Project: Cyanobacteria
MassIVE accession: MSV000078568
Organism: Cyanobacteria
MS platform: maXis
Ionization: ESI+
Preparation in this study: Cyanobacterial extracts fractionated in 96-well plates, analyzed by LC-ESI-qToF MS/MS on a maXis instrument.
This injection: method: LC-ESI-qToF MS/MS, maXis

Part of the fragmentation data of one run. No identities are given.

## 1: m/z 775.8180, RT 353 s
strong (>30%): 773.4100 648.3240 646.3068
medium (5-30%): 649.3248 630.3124 650.3286 535.2776 647.3054 745.4181 631.3176

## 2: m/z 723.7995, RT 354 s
strong (>30%): 228.1010 252.1574 218.1165 331.2018 490.2870 262.1409 246.1135 224.1637 206.1540 317.1829

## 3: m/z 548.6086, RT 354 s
strong (>30%): 349.1738 249.1182 422.2311 250.1030 321.1778 546.3311 421.2336 468.2386 148.1135 381.1823

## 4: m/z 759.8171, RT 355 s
strong (>30%): 632.3298 648.2971
medium (5-30%): 633.3323 531.2045 295.0114 279.1950 145.1022 479.2379 253.0836 725.5482

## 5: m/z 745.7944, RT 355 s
strong (>30%): 632.3319 633.3347
medium (5-30%): 618.3155 619.3194 634.3370 535.2774 274.1415 268.0937
weak (<5%): 369.2156 286.1042

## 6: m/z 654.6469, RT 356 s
strong (>30%): 421.1744 493.2289 437.1668
medium (5-30%): 494.2328 383.1926 384.2010 422.1740 311.1375 365.1640 179.0776

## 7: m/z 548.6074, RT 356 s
strong (>30%): 349.1705 421.2334 321.1769 249.1198 350.1710 362.2088 302.2044
medium (5-30%): 339.1907 301.0986 303.1909

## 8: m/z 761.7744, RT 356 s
strong (>30%): 759.4330 632.3287 648.3025 633.3396
medium (5-30%): 547.2620 634.2954 654.3465 634.3362 397.2070 266.1111

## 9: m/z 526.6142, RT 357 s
strong (>30%): 228.1572 100.1123 399.2873 200.1642 328.2141 218.0960 381.7184
medium (5-30%): 498.2601 300.2377 278.1530

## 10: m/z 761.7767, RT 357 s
strong (>30%): 759.4321
medium (5-30%): 632.3239 649.3100 648.3027 634.3389 535.2979 650.3038 633.3369 646.3378 631.3316

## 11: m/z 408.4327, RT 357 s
strong (>30%): 381.1912 389.6778 406.2576 390.1846 289.0826 366.1144 347.2359 131.0480 373.6718 389.1790

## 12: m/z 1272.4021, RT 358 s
strong (>30%): 745.4146 746.4186
medium (5-30%): 747.4194
weak (<5%): 748.4116 357.1964 745.5512 746.1567 138.0952 815.3944 1145.5280

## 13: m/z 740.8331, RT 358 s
strong (>30%): 632.3309
medium (5-30%): 618.3152 723.4308 633.3328 724.4351 274.1414
weak (<5%): 268.0914 535.2788 369.2149 359.1939

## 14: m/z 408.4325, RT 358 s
strong (>30%): 389.6824 381.1913 389.1775 406.2622 388.1957 320.1339 397.7033 391.1833 397.2035
medium (5-30%): 406.7171

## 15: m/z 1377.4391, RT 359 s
strong (>30%): 745.4127 746.4206
medium (5-30%): 747.4202 748.4288 745.5553
weak (<5%): 406.7291 563.4224 1334.5471 629.8359 778.3334

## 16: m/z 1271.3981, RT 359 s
strong (>30%): 745.4190 746.4153
medium (5-30%): 747.4174 745.4972 259.1341 759.4504 639.2432 1189.1063 814.6273 1233.0654

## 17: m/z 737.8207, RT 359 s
strong (>30%): 723.4302 724.4343
medium (5-30%): 359.1941 331.1996 262.1403 218.1175 725.4417 332.1997 228.1005 610.3456

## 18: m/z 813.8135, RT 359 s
strong (>30%): 745.4111
medium (5-30%): 746.4152 632.3335 747.4268 723.4224 618.3190 797.4667 425.2774 412.8632 802.9147

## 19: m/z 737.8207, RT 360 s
strong (>30%): 723.4340 724.4363 331.2000
medium (5-30%): 359.1937 246.1070 228.1015 262.1412 725.4346 504.3128 373.2159

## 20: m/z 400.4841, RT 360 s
strong (>30%): 371.2679 381.1935 381.6957 370.2699 148.0762
medium (5-30%): 121.0632 382.1929 278.2095 390.1946 130.0635

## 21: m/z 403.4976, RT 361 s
strong (>30%): 371.2715 370.2740 381.1936 278.2112 381.6945 148.0746
medium (5-30%): 372.2724 121.0631 236.1982 310.2372

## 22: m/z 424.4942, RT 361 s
strong (>30%): 278.0942 392.2311 381.6911 170.0390 197.0096 122.0599 243.2161 381.3464 197.0767 337.2067

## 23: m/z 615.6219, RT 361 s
strong (>30%): 597.3033 598.3026 210.1476
medium (5-30%): 463.2449 565.2678 380.7639 455.2812 437.2719 315.1847 321.1861

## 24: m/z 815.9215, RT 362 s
strong (>30%): 745.4187 746.4235
medium (5-30%): 747.4150 618.3079 632.3391 670.2788 425.2871 339.1926 424.2762 245.0752

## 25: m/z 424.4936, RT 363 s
strong (>30%): 392.2370 382.7042 314.9980 123.0777 214.9352 343.6673 157.1097 381.1980 230.0901 142.0613

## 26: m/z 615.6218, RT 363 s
strong (>30%): 597.3021 598.3128 437.2622 463.2479 210.1476
medium (5-30%): 613.3452 464.2490 267.0810 393.1869 259.1543

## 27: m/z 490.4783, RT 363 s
strong (>30%): 488.2575 319.1964 205.1617 439.3194 363.6913 488.3488 487.3951 275.1990 144.0746 219.0678

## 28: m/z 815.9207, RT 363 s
strong (>30%): 745.4144 746.4167
medium (5-30%): 618.3169 747.4195 439.3194 149.0921 725.0612 271.1378 411.2861 261.1249

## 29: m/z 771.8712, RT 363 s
strong (>30%): 745.4166 648.3000 723.4396 141.0623 746.4136 374.2314 195.1488 134.0921 373.2160 286.1618

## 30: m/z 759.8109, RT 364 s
strong (>30%): 632.3334 633.3363
medium (5-30%): 268.0948 274.1379 634.3315 646.3480 395.1927 645.3624 648.3028 425.2715
